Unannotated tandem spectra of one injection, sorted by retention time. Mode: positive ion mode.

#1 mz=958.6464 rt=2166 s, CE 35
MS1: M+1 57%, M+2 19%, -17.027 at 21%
m/z:
563.0692,604.9124,617.4182,672.6950,683.1577,778.9304,940.1041
I(rel):
384,168,904,1000,579,392,109

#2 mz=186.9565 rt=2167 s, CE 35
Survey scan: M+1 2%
m/z:
97.0799,115.0304,124.9589,129.0335,142.8786,145.9267,163.9574
I(rel):
147,263,246,74,232,1000,80

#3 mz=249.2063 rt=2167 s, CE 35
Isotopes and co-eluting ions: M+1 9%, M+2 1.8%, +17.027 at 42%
m/z:
100.9979,115.1233,117.0109,133.0739,159.0650,173.1156,175.0365,191.0222,193.2234,231.1672
I(rel):
153,377,370,54,46,1000,504,66,92,267

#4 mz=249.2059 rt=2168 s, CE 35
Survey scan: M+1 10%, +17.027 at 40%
m/z:
101.0206,117.0954,159.0579,173.1420,175.0242,191.0884,203.2444,207.1329,208.0425,231.0957
I(rel):
160,464,105,1000,480,57,53,50,80,323

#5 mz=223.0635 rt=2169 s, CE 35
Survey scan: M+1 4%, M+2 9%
m/z:
207.0593,209.0458
I(rel):
1000,100

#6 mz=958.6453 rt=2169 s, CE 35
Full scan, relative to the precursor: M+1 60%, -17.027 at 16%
m/z:
337.0686,599.6087,617.3925,623.7010,682.5479,743.4341,796.5984,850.3185,914.4225,938.5125
I(rel):
467,472,919,260,276,239,239,215,1000,791

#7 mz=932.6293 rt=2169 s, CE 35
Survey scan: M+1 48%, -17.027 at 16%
m/z:
455.3658,590.7786,591.6330,748.8367,822.0188,887.3105,895.9165,900.3771,912.4420,915.0975
I(rel):
484,1000,230,277,304,432,481,828,258,554

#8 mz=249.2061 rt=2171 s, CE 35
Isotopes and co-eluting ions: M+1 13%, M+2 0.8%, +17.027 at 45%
m/z:
115.0860,117.0328,133.1247,158.9711,173.0689,175.0543,193.2347,231.2538
I(rel):
297,486,35,113,1000,583,32,227

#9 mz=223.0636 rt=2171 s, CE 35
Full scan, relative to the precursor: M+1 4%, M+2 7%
m/z:
207.0514,209.0571
I(rel):
1000,81

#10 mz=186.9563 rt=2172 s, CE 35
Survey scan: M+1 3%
m/z:
96.9932,115.0374,125.0117,129.0816,142.9655,145.9134,163.9546,169.0796
I(rel):
156,314,232,85,274,1000,66,30

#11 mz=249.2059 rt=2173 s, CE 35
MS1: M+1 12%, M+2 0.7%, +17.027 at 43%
m/z:
101.0536,116.9892,133.0623,159.1827,173.0682,175.0655,193.1938,207.0930,231.1013
I(rel):
340,625,77,154,1000,587,33,66,231

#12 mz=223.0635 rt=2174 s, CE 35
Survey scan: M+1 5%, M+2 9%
m/z:
207.0297,209.0866
I(rel):
1000,100

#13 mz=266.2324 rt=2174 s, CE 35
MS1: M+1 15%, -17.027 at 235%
m/z:
225.0753,237.9793,248.2755,249.0596,250.9661
I(rel):
30,36,278,1000,131

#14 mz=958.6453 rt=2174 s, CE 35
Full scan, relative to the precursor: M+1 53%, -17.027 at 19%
m/z:
401.1889,406.9046,599.6193,617.4272,812.4139,868.1225,912.6231,914.5540,934.2885,940.7902
I(rel):
140,68,191,1000,209,162,632,100,260,126

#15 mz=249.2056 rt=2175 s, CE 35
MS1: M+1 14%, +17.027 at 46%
m/z:
101.0208,114.9670,117.0703,133.1763,159.1681,173.0198,174.9060,207.0408,230.2576,231.0022
I(rel):
242,437,684,81,113,1000,565,59,31,180

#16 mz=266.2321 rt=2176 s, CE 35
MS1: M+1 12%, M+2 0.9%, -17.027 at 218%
m/z:
225.1574,249.2462,251.0550
I(rel):
45,1000,65

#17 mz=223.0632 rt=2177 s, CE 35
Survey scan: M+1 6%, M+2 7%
m/z:
207.0563,209.0388
I(rel):
1000,102

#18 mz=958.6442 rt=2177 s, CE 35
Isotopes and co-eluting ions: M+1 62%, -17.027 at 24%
m/z:
535.3968,599.1425,617.4429,666.8850,746.3639,909.3505,914.5476
I(rel):
127,501,1000,252,195,198,180

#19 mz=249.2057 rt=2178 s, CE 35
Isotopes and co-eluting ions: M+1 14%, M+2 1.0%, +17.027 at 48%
m/z:
100.9801,115.0480,132.9787,135.1514,159.0197,172.9638,175.0688,193.1452,207.0348,231.0457
I(rel):
253,425,126,32,108,1000,573,31,54,193

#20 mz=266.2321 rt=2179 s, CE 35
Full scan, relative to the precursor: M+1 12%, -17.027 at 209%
m/z:
225.1362,249.2010,250.8937,256.8358
I(rel):
32,1000,94,63

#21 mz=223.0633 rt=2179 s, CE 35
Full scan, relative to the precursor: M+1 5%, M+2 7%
m/z:
207.0719,209.0306
I(rel):
1000,78

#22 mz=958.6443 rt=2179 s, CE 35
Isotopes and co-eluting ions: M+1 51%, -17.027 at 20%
m/z:
493.8940,590.1932,612.8666,617.2797,618.1364,787.2902,868.3863,890.9167,914.3524,943.3860
I(rel):
73,132,272,1000,311,238,144,214,389,178

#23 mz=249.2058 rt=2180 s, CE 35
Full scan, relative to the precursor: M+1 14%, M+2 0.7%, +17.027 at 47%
m/z:
101.0492,114.9313,132.9258,135.1250,159.1176,173.0820,174.9176,207.1161,230.0873,231.0181
I(rel):
304,754,176,55,129,1000,820,84,45,213

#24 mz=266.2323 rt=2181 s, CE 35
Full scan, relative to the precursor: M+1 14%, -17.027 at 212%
m/z:
220.0966,225.0438,248.2772,249.1202,251.0709
I(rel):
32,43,217,1000,72

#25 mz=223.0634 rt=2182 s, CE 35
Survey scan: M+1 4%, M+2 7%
m/z:
207.0411,209.0064
I(rel):
1000,94

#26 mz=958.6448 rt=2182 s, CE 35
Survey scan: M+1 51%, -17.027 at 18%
m/z:
599.5201,617.3095,646.3210,714.5961,765.2559,860.5334,879.1221,896.2967,938.5248,939.9809
I(rel):
502,1000,498,492,510,782,294,684,561,462

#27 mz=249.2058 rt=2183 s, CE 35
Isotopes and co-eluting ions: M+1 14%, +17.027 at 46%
m/z:
101.0228,115.0590,132.9609,159.0065,172.9790,174.8794,207.0585,231.1216
I(rel):
273,406,136,105,1000,636,52,144

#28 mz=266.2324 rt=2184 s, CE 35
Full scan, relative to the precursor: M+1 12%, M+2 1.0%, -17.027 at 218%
m/z:
247.8307,248.9914,251.0929
I(rel):
92,1000,49

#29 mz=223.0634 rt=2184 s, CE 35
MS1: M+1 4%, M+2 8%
m/z:
207.0515,209.0696
I(rel):
1000,88

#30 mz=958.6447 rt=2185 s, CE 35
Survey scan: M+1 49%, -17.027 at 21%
m/z:
330.3766,543.5338,561.2698,660.4738,753.1779,780.8716,795.5587,845.0142,938.3891,940.2961
I(rel):
154,164,95,113,105,150,160,244,134,1000

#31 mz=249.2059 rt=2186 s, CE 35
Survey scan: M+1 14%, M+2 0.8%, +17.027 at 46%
m/z:
114.9660,117.0167,133.0033,172.9842,175.0247,190.9607,207.0819,231.0979
I(rel):
466,688,135,1000,459,31,52,134

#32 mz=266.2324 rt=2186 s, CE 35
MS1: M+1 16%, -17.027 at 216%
m/z:
224.0981,249.2666,250.9425
I(rel):
38,1000,148

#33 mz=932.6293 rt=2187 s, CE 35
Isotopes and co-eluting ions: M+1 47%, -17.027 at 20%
m/z:
305.3340,335.4098,525.6091,573.3408,657.4514,728.0682,873.1410,895.6880,910.4212,914.5401
I(rel):
356,1000,418,919,439,347,597,363,347,418

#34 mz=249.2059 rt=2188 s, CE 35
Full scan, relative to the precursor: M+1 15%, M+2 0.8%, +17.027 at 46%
m/z:
101.0169,114.9606,116.9976,133.0518,172.9927,174.8738,191.1302,207.0329,231.0494
I(rel):
158,380,442,81,1000,404,33,77,136

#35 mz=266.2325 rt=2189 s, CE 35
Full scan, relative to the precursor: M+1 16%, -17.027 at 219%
m/z:
210.0823,224.1428,248.2512,249.1246,251.0423
I(rel):
38,41,318,1000,152

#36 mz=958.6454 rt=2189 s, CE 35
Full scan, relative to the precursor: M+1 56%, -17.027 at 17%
m/z:
520.9476,617.4281,705.0639,844.5699,856.2416,911.7814,914.2225,931.1511,940.0297
I(rel):
149,1000,205,223,48,155,138,396,697

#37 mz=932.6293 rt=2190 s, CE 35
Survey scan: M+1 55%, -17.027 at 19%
m/z:
502.0738,591.6440,681.3945,752.4429,802.6727,846.3459,881.9556,914.0829,914.9699,916.2664
I(rel):
401,1000,359,539,409,381,518,793,631,396

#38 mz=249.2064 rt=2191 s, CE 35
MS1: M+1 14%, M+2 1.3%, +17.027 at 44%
m/z:
101.0843,114.9369,116.9549,132.9536,173.0249,175.1062,207.0575,231.1542
I(rel):
75,300,252,42,1000,160,31,76

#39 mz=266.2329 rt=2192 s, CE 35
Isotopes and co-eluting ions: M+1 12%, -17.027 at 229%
m/z:
248.9385,250.9299
I(rel):
1000,83

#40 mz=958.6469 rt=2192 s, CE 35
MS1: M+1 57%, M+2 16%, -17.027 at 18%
m/z:
335.2463,375.4163,617.6907,740.8005,758.3600,778.0350,796.4808,840.9664,922.3024,941.4661
I(rel):
419,428,977,537,332,752,1000,522,219,163

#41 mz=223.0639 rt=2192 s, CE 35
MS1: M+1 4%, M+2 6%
m/z:
207.0542,209.0506
I(rel):
1000,85

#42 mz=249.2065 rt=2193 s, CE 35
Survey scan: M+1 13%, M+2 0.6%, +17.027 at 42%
m/z:
101.0084,115.0653,117.0228,173.0393,175.0752,231.0084
I(rel):
45,207,135,1000,75,58

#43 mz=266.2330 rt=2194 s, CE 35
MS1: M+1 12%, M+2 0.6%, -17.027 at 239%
m/z:
249.0352,251.0299
I(rel):
1000,59

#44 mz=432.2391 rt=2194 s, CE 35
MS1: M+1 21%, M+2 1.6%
m/z:
263.0143,267.0095,281.0670,369.2365,387.0222
I(rel):
32,48,90,74,1000

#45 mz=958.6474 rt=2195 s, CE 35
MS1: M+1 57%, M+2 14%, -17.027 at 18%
m/z:
337.3722,524.3036,599.7365,617.4569,760.7513,764.4804,796.4903,846.5842,914.5481,943.0405
I(rel):
207,197,307,1000,169,244,475,786,515,430

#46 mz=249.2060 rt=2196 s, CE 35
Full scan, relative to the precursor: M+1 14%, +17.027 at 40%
m/z:
101.0987,115.0198,117.0537,172.9935,175.1402,231.2134
I(rel):
39,211,112,1000,42,33

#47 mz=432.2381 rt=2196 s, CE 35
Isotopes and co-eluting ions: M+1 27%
m/z:
267.1697,281.0945,369.1156,387.0614
I(rel):
43,87,61,1000

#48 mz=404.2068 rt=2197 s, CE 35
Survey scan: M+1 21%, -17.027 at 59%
m/z:
341.2187,386.4054,387.0914
I(rel):
39,191,1000

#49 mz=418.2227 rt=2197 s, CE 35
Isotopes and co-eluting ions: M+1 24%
m/z:
267.1294,281.0895,369.1612,387.0620
I(rel):
35,57,47,1000

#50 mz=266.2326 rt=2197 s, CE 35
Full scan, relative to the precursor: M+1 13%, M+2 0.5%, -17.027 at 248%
m/z:
248.9614
I(rel):
1000

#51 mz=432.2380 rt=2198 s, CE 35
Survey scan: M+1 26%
m/z:
267.0373,281.1404,369.2093,387.0654,388.1017
I(rel):
43,84,77,1000,77

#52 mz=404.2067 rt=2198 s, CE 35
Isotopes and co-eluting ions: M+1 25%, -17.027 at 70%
m/z:
386.9232
I(rel):
1000

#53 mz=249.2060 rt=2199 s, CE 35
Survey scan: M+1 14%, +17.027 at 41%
m/z:
101.0297,114.9673,117.0614,173.0220,174.9213,231.0214
I(rel):
40,253,83,1000,41,51

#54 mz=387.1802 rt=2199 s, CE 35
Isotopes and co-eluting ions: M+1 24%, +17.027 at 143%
m/z:
119.1522,127.1008,137.1360,145.0690,233.0008,245.1258,263.0375,265.1972,281.0967,369.1443
I(rel):
317,370,88,104,206,122,531,328,1000,161

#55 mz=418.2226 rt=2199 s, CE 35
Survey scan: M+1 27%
m/z:
266.9788,281.1552,369.1257,387.0412
I(rel):
34,67,52,1000

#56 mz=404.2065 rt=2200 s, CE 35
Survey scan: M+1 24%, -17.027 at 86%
m/z:
386.9401
I(rel):
1000

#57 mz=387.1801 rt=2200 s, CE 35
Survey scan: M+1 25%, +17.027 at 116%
m/z:
119.1606,127.0790,137.1430,145.1296,233.0662,245.0886,263.1367,265.0723,280.9907,369.0972
I(rel):
294,326,113,123,208,135,473,313,1000,169

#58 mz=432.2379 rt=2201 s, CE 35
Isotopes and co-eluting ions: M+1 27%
m/z:
267.1023,281.0588,369.2502,387.0597
I(rel):
45,96,59,1000

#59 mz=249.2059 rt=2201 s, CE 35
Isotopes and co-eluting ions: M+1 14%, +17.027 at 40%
m/z:
117.1235,173.2241,175.1305,231.1619
I(rel):
120,1000,43,47

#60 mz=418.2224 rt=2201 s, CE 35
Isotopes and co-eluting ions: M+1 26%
m/z:
267.0298,281.0611,369.2342,387.0284
I(rel):
36,78,52,1000

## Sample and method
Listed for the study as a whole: Physcomitrium patens, blank sample
Mass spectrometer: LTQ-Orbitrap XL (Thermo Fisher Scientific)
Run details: strain: Gransden; tissue: gametophore; treatment: 18O treatment; organism: Physcomitrium patens
Dataset: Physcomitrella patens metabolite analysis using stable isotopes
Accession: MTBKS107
